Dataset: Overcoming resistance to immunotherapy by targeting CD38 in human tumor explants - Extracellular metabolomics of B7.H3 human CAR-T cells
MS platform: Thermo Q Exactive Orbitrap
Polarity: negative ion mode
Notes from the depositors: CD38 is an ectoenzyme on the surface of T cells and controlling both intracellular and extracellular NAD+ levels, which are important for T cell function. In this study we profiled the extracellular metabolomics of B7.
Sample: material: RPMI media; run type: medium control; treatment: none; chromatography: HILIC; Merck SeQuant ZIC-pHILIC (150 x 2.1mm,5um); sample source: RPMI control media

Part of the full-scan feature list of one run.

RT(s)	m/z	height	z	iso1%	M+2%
1094	72.970	2.4e6	-	-	-
1094	320.843	1.2e6	-	-	-
1094	141.973	7.3e5	-	-	-
1094	162.947	6.4e5	-	-	-
1094	564.720	5.0e5	-	-	-
1094	482.735	4.5e5	-	-	-
1094	588.700	2.9e5	-	-	-
1095	358.799	2.8e6	-	-	-
1095	480.737	1.1e6	-	-	-
1095	360.797	7.0e5	-	-	-
1095	414.765	6.5e5	-	-	-
1095	200.903	6.4e5	-	-	-
1095	442.781	4.5e5	-	-	-
1095	322.841	3.1e5	-	-	-
1095	522.727	3.0e5	-	-	-
1095	260.905	2.7e5	-	-	-
1096	336.817	4.8e5	-	-	-
1096	420.799	2.9e5	-	-	-
1097	154.915	1.5e6	-	-	-
1097	292.827	1.2e6	-	-	-
1097	216.915	7.0e5	-	-	-
1097	294.825	3.2e5	-	-	-
1098	130.087	9.1e5	-	-	-
1098	374.773	3.8e5	-	-	-
1098	602.675	3.3e5	-	-	-
1098	496.710	2.8e5	-	-	-
1098	298.861	2.6e5	-	-	-
1098	156.913	2.4e5	-	-	-
1114	94.993	8.1e5	-	-	-
1122	416.841	7.0e5	1	6	-
1122	456.834	2.7e5	-	-	-
1132	268.924	5.8e5	-	-	-
1142	122.967	2.6e6	-	-	-
1142	228.931	2.4e6	-	-	-
1142	184.968	1.8e6	-	-	-
1142	188.939	1.6e6	-	-	-
1142	89.024	1.4e6	-	-	-
1142	166.957	1.2e6	-	-	-
1142	116.959	9.9e5	-	-	-
1142	334.896	9.8e5	-	-	-
1142	400.868	8.7e5	-	-	-
1142	294.903	7.9e5	-	-	-
1142	206.949	7.0e5	-	-	-
1142	347.885	3.7e5	-	-	-
1142	96.988	3.6e5	-	-	-
1142	83.025	3.3e5	-	-	-
1142	312.914	3.1e5	-	-	-
1142	440.860	3.0e5	-	-	-
1142	367.882	2.9e5	-	-	-
1142	408.854	2.4e5	-	-	-
1164	89.024	1.2e6	-	-	-
1175	94.993	1.1e6	-	-	-
1177	83.025	3.9e5	-	-	-
1188	122.967	1.3e6	-	-	-
1188	184.968	9.6e5	-	-	-
1188	140.978	7.5e5	-	-	-
1188	400.868	7.0e5	-	-	-
1188	166.957	6.1e5	-	-	-
1188	206.949	4.6e5	-	-	-
1188	83.025	3.0e5	-	-	-
1188	312.914	2.5e5	-	-	-
